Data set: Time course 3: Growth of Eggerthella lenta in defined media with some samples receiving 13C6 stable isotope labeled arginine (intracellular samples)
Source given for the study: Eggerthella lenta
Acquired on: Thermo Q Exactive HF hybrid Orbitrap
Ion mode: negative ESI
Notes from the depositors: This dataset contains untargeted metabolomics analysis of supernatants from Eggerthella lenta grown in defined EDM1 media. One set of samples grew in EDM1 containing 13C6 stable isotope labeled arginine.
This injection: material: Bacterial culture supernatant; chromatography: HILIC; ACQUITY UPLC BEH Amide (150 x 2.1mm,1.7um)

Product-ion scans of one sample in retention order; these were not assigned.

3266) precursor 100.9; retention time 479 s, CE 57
99.9;1.00
100.9;0.05
100.9;0.02
99.9;0.01

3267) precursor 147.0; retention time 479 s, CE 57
62.0;1.00

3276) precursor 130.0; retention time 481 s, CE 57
99.9;1.00
62.0;0.85
130.1;0.48
115.9;0.36
116.9;0.19
86.1;0.07
112.0;0.07
60.2;0.06
54.6;0.06
76.1;0.06
121.0;0.05

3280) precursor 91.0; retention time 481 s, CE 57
58.1;1.00
61.1;0.98
72.0;0.93
56.4;0.93
74.8;0.92
68.9;0.90
51.6;0.90
71.7;0.89
81.3;0.88
65.0;0.88
58.1;0.86
63.4;0.83
80.5;0.83
50.2;0.82
52.0;0.82
89.2;0.81
58.6;0.81
86.8;0.79

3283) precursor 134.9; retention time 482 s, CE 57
134.9;1.00
134.9;0.36
99.9;0.19
134.9;0.01
52.9;0.01

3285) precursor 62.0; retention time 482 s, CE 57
62.0;1.00

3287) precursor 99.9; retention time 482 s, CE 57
99.9;1.00
99.9;0.02
99.9;0.01
88.0;0.01

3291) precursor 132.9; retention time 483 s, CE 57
132.9;1.00
132.9;0.13
115.9;0.08
133.1;0.06
97.9;0.03
85.7;0.02
54.2;0.02
89.5;0.02

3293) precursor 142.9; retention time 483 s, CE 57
113.9;1.00
99.9;0.41
53.7;0.35
80.0;0.32
115.8;0.31
58.1;0.30
52.6;0.30

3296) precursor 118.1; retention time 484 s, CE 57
117.9;1.00
100.9;0.85
74.0;0.13
101.9;0.12
72.0;0.07
99.9;0.07
74.0;0.06
118.0;0.04

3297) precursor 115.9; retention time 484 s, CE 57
99.9;1.00
115.9;0.26
98.0;0.18
73.0;0.10
72.0;0.09
116.0;0.05
116.1;0.04

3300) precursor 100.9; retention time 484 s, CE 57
99.9;1.00
100.9;0.04
100.9;0.02
99.9;0.01

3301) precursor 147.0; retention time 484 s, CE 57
62.0;1.00
123.9;0.05

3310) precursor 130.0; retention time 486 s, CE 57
99.9;1.00
62.0;0.91
130.1;0.60
115.9;0.42
116.9;0.28
86.1;0.15
112.0;0.10
130.1;0.08
88.0;0.07
65.7;0.06
61.0;0.05
51.3;0.05

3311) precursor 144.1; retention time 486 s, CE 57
115.9;1.00
99.9;0.19
144.0;0.07
116.9;0.04

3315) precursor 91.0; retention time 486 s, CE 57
60.3;1.00
91.0;0.84

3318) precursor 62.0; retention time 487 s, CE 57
62.0;1.00

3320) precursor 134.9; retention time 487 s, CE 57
134.9;1.00
134.9;0.57
99.9;0.20
55.7;0.01
91.9;0.01
108.1;0.01
57.5;0.01

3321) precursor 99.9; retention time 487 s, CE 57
99.9;1.00
99.9;0.01

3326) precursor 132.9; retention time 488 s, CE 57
132.9;1.00
132.9;0.11
115.9;0.05
118.4;0.02
133.1;0.02
97.9;0.02
100.6;0.02

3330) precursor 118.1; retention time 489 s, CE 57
117.9;1.00
100.9;0.80
74.0;0.11
101.9;0.10
72.0;0.08
74.0;0.05
99.9;0.05

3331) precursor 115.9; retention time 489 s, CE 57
99.9;1.00
115.9;0.26
98.0;0.15
73.0;0.10
116.0;0.08
72.0;0.06

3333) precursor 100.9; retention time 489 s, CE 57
99.9;1.00
100.9;0.05
100.9;0.01
99.9;0.01
100.9;0.01

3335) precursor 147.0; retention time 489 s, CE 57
62.0;1.00
123.9;0.04

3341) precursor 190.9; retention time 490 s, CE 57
102.9;1.00
146.9;0.61
123.9;0.24
87.9;0.22
103.9;0.17
162.9;0.07
146.9;0.05

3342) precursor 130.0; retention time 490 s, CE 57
62.0;1.00
99.9;0.98
130.1;0.72
115.9;0.32
116.9;0.22
86.1;0.12
100.9;0.11
88.0;0.08
75.8;0.07
65.6;0.05
84.0;0.05
59.1;0.05

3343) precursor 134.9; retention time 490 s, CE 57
134.9;1.00
134.9;0.65
99.9;0.21
134.8;0.02
134.9;0.02
84.0;0.01
67.2;0.01
54.8;0.01

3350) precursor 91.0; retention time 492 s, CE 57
91.0;1.00
52.1;0.94

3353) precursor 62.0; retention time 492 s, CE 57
62.0;1.00

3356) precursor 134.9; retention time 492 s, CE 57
134.9;1.00
134.9;0.66
99.9;0.20
134.9;0.02
117.4;0.01
84.0;0.01
62.9;0.01
95.0;0.01
66.4;0.01

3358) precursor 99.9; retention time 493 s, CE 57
99.9;1.00
97.9;0.01
99.9;0.01
64.0;0.01
63.0;0.01

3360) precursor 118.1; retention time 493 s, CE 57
117.9;1.00
100.9;0.66
74.0;0.14
101.9;0.09
72.0;0.07
99.9;0.05
118.0;0.05
74.0;0.04
118.1;0.04
73.0;0.03

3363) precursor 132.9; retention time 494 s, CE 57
132.9;1.00
132.9;0.09
115.9;0.04
133.1;0.03
118.9;0.02
105.9;0.02
52.7;0.02
95.7;0.02
117.7;0.02
116.3;0.02

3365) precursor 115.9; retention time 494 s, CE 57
99.9;1.00
115.9;0.26
98.0;0.17
73.0;0.15
116.0;0.13
72.0;0.11
116.1;0.05
116.0;0.04

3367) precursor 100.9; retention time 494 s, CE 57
99.9;1.00
100.9;0.06
100.9;0.01
100.9;0.01
100.9;0.01
99.9;0.01

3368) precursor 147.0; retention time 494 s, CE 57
62.0;1.00

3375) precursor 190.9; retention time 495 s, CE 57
102.9;1.00
146.9;0.61
87.9;0.25
123.9;0.22
103.9;0.20
162.9;0.07
146.9;0.07

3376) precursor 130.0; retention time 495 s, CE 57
62.0;1.00
99.9;0.70
130.1;0.54
115.9;0.34
116.9;0.19
86.1;0.12
112.0;0.07
100.9;0.06
130.1;0.06
88.0;0.05
114.2;0.05
111.3;0.04
80.0;0.04

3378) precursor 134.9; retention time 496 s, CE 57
134.9;1.00
134.9;0.75
99.9;0.25
104.9;0.01
64.0;0.01
55.7;0.01

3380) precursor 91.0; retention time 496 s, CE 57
91.0;1.00
81.9;0.69
52.0;0.64

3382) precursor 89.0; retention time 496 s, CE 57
89.0;1.00

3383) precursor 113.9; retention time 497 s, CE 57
97.9;1.00
114.1;0.46
56.6;0.32
101.8;0.31
74.3;0.26
67.7;0.26
80.3;0.25

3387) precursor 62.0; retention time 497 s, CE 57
62.0;1.00

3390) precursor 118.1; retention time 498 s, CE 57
117.9;1.00
100.9;0.80
74.0;0.15
101.9;0.08
72.0;0.07
74.0;0.07
73.0;0.04
118.0;0.04

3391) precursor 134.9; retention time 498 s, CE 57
134.9;1.00
134.9;0.82
99.9;0.23
84.0;0.01
110.4;0.01
50.5;0.01
54.4;0.01
90.8;0.01

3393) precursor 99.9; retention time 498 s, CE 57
99.9;1.00
71.0;0.01

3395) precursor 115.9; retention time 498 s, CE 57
99.9;1.00
115.9;0.21
98.0;0.20
73.0;0.15
72.0;0.12
116.0;0.10
116.1;0.05

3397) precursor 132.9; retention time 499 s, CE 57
132.9;1.00
132.9;0.07
115.9;0.02
123.7;0.02
81.3;0.02
85.2;0.02

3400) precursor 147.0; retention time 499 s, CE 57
62.0;1.00

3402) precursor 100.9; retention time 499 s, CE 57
99.9;1.00
100.9;0.06
100.9;0.01
100.9;0.01
99.9;0.01

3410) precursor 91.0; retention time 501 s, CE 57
78.7;1.00
72.0;0.96
70.7;0.89
88.6;0.86

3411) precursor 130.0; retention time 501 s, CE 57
62.0;1.00
99.9;0.67
130.1;0.52
115.9;0.31
116.9;0.19
86.1;0.12
112.0;0.08
88.0;0.07
100.9;0.06
67.8;0.05
60.7;0.05
129.9;0.05
54.9;0.04
84.7;0.04

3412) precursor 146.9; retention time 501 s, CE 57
62.0;1.00

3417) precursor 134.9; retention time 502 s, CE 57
134.9;1.00
134.9;0.78
99.9;0.22
90.7;0.02
57.0;0.02
75.2;0.01
71.5;0.01
50.1;0.01
101.2;0.01
134.9;0.01

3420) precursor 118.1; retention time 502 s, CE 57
117.9;1.00
100.9;0.52
74.0;0.17
72.0;0.09
101.9;0.06
74.0;0.05
118.0;0.04
88.0;0.04
83.9;0.03
104.5;0.03
104.9;0.03
118.1;0.03

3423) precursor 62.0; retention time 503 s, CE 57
62.0;1.00

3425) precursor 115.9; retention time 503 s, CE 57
99.9;1.00
98.0;0.22
115.9;0.19
73.0;0.12
72.0;0.11
116.0;0.08
116.1;0.05
99.0;0.04

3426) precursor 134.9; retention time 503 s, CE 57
134.9;1.00
134.9;0.82
99.9;0.22
52.5;0.02
87.7;0.02
93.1;0.02
132.0;0.01
132.9;0.01
75.6;0.01

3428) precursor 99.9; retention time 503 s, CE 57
99.9;1.00
75.8;0.01
72.1;0.01
89.0;0.01
92.8;0.01
69.1;0.01

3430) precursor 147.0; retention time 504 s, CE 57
62.0;1.00
